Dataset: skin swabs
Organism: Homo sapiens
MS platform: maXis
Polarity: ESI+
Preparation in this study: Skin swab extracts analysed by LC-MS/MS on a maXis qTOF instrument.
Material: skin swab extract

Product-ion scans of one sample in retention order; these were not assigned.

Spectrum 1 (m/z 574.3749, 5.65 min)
228.1107, int 44
229.1116, int 100
243.0959, int 60
260.2866, int 52
300.1729, int 45
301.2112, int 51
313.2703, int 43
336.8379, int 59
342.7050, int 66
458.1327, int 63
458.2712, int 47
541.0909, int 46
554.7034, int 76
570.3234, int 43

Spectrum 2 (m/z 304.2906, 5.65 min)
85.0994, int 69
91.0531, int 60
109.0997, int 53
193.1187, int 65
212.2300, int 70
221.1526, int 59
256.2199, int 68
257.2303, int 83
259.2462, int 97
262.1795, int 58
284.2930, int 59
285.1745, int 70
287.1958, int 100
288.1991, int 55

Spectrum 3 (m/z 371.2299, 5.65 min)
85.0300, int 85
107.0857, int 58
113.1305, int 100
169.2007, int 73
217.1428, int 52
236.1703, int 76
237.1519, int 38
275.2546, int 87
290.2267, int 37
296.1227, int 49
319.2319, int 63
352.2618, int 39
355.2123, int 76
369.1735, int 60

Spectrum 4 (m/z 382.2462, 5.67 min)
179.0120, int 61
191.0945, int 41
217.8754, int 31
221.1581, int 39
272.2169, int 57
299.1762, int 44
319.1890, int 37
339.1676, int 34
341.2105, int 100
343.2188, int 30
353.0425, int 48
354.2245, int 56
380.3427, int 38

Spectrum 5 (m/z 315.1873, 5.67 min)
107.0798, int 7
147.1131, int 6
155.1093, int 7
171.0811, int 17
173.0964, int 11
187.1110, int 100
188.1096, int 11
199.1125, int 26
199.1499, int 7
209.1324, int 18
210.1348, int 6
213.1223, int 13
214.1316, int 6
227.1429, int 16

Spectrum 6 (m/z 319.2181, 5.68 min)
147.1260, int 20
175.1081, int 19
178.1259, int 21
188.1147, int 38
191.1418, int 38
193.1585, int 18
199.1490, int 30
215.1388, int 21
255.2124, int 64
259.2030, int 25
273.2224, int 100
274.2747, int 19
301.2132, int 25
317.2096, int 58

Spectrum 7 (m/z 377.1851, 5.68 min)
118.0865, int 16
122.0191, int 19
255.2183, int 21
297.1991, int 17
297.2470, int 100
298.2439, int 33
299.2471, int 18
316.1958, int 17
319.2124, int 18
337.1769, int 67
338.1749, int 23
345.6711, int 20
357.1862, int 16
377.1906, int 13

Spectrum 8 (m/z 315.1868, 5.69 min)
171.0796, int 10
187.1115, int 100
188.1155, int 10
199.1116, int 9
213.1282, int 10
227.1447, int 6
269.1873, int 10

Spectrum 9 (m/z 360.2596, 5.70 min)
109.0993, int 26
206.1410, int 42
219.1641, int 27
230.0410, int 39
255.1171, int 28
255.2411, int 57
256.2272, int 55
315.2018, int 29
318.2834, int 30
325.2353, int 40
325.3114, int 45
341.2250, int 27
358.1996, int 100
360.2550, int 43

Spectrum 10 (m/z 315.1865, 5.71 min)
147.0778, int 8
171.0799, int 16
187.1118, int 100
188.1157, int 19
213.1269, int 14
215.1413, int 4
227.1426, int 8
269.1907, int 8

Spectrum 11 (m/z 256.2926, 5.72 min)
125.0959, int 90
147.0695, int 91
193.1315, int 60
196.0968, int 100
237.0078, int 100
237.2211, int 99
245.0980, int 96

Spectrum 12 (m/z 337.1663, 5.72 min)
135.0849, int 61
153.0853, int 46
173.1374, int 37
234.0663, int 56
243.2043, int 44
255.1263, int 40
257.2298, int 44
258.2287, int 44
271.2027, int 100
281.1598, int 52
287.2043, int 35
289.2186, int 49
317.1980, int 36
319.2320, int 62

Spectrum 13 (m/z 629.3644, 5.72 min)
103.0760, int 49
117.0536, int 50
131.1005, int 47
176.0764, int 69
255.2128, int 37
315.1954, int 100
317.1849, int 35
319.1363, int 35
421.2321, int 36
425.1274, int 36
503.3562, int 34
545.2953, int 36
613.3593, int 42
625.7128, int 54

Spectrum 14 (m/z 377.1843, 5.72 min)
149.0252, int 25
201.1349, int 18
205.1533, int 25
205.1971, int 17
209.0770, int 13
276.9926, int 12
285.1129, int 17
297.2419, int 100
298.2480, int 31
298.3224, int 16
319.2259, int 22
337.1759, int 33
339.0558, int 16
361.2661, int 19

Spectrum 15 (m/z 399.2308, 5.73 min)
137.1329, int 10
151.0955, int 93
161.1309, int 9
231.0487, int 9
278.1745, int 5
281.1928, int 8
281.2459, int 6
302.1652, int 8
319.2878, int 100
319.3672, int 10
320.2916, int 21
341.2085, int 6
380.2252, int 9

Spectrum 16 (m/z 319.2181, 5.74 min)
97.1044, int 24
161.1477, int 26
173.1412, int 26
194.0942, int 28
199.1459, int 27
203.1436, int 28
216.1344, int 23
231.2052, int 25
257.2320, int 47
272.8859, int 24
273.2215, int 100
301.2094, int 49
303.2315, int 34
317.2077, int 27

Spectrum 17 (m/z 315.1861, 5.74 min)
95.0839, int 18
165.1665, int 12
173.0990, int 14
175.1124, int 16
187.1104, int 100
194.1065, int 18
201.1663, int 12
209.1319, int 13
213.1247, int 12
241.2143, int 12
269.1874, int 18
283.1770, int 19
297.1867, int 19
299.2186, int 17

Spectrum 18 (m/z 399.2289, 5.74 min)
85.1001, int 11
133.0903, int 19
151.0985, int 54
185.1371, int 9
319.2835, int 100
319.9458, int 10
320.2872, int 10
337.1945, int 10
369.2076, int 10
377.9391, int 10
379.3054, int 20
381.2241, int 12
397.1098, int 9
397.3209, int 17

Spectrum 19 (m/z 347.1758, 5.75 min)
85.1019, int 14
135.1156, int 21
178.1302, int 17
206.1495, int 10
225.0172, int 15
255.2079, int 14
267.2256, int 100
268.2338, int 37
283.2581, int 18
301.2049, int 9
308.2241, int 21
308.2501, int 20
313.1839, int 11
329.2496, int 9

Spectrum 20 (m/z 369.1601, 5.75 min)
161.1401, int 78
177.0739, int 83
180.9784, int 64
199.1680, int 92
215.1798, int 74
217.9877, int 74
218.9835, int 98
263.1944, int 64
267.1647, int 100
271.2000, int 70
327.1934, int 75
333.1931, int 76
345.2040, int 58
367.2012, int 74

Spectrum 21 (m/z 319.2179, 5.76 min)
147.1139, int 21
151.0933, int 31
161.1407, int 21
193.1192, int 32
254.1936, int 15
255.2126, int 58
256.2121, int 15
271.1986, int 19
273.2217, int 100
274.2211, int 14
299.2043, int 31
300.2019, int 20
301.2220, int 21
317.2137, int 34

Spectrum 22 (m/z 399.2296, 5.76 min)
89.0574, int 9
107.0648, int 11
109.1020, int 12
151.0972, int 100
152.0971, int 16
177.1306, int 9
282.2794, int 10
319.2814, int 78
320.2848, int 20
353.2512, int 8
358.0859, int 9
359.1693, int 9
362.1702, int 9
382.3734, int 11

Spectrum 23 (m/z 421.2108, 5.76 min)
99.0824, int 5
160.9859, int 6
239.1738, int 4
290.1907, int 4
334.0089, int 6
341.2658, int 100
342.2728, int 22
379.1188, int 4
397.1383, int 6
415.1363, int 7

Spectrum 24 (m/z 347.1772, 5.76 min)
143.0990, int 20
147.0815, int 12
256.0991, int 5
260.1847, int 17
267.2309, int 100
268.2322, int 42
276.1429, int 18
287.1057, int 14
301.2054, int 11
308.2535, int 17
310.2464, int 9
331.1821, int 16
345.1968, int 12
345.2773, int 10

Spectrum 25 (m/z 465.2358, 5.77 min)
111.1211, int 7
198.9910, int 7
202.1654, int 7
217.0231, int 8
341.2676, int 33
342.2648, int 7
363.1668, int 8
380.1152, int 6
383.2915, int 10
385.2895, int 100
386.2848, int 10
448.2720, int 6
463.1999, int 10
463.2468, int 8

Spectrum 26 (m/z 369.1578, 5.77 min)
98.9844, int 60
155.1044, int 55
186.1358, int 70
192.1746, int 56
243.2094, int 65
304.7461, int 57
308.1315, int 76
309.1377, int 77
311.1642, int 54
345.1954, int 100
349.2496, int 52
367.0422, int 92
367.1664, int 83
367.2550, int 61

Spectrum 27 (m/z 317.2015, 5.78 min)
123.1151, int 8
145.1036, int 12
149.0960, int 26
189.1276, int 9
215.1397, int 9
253.1947, int 67
254.1991, int 10
255.2163, int 9
271.2062, int 100
272.2065, int 19
273.2198, int 9
273.2389, int 10
299.2008, int 55
300.1999, int 17

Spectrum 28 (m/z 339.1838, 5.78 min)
153.1310, int 37
192.0594, int 58
243.1421, int 47
245.2267, int 69
258.2305, int 16
278.1406, int 28
295.2041, int 50
299.2579, int 37
303.2395, int 43
317.0157, int 100
317.1358, int 48
319.1107, int 62
320.2362, int 39
337.1776, int 67

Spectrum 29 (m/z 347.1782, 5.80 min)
213.1718, int 17
228.1196, int 20
267.2248, int 100
268.2318, int 27
269.8483, int 10
270.2435, int 17
275.2068, int 12
301.2114, int 19
331.1845, int 20
332.3365, int 17
332.3907, int 7

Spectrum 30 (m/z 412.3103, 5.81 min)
118.0873, int 18
175.0912, int 13
241.1281, int 23
280.0462, int 16
300.1918, int 15
320.2538, int 100
321.2628, int 28
332.2822, int 20
353.1796, int 23
370.2364, int 16
371.1627, int 15
371.1866, int 17
393.1640, int 15
393.2925, int 15
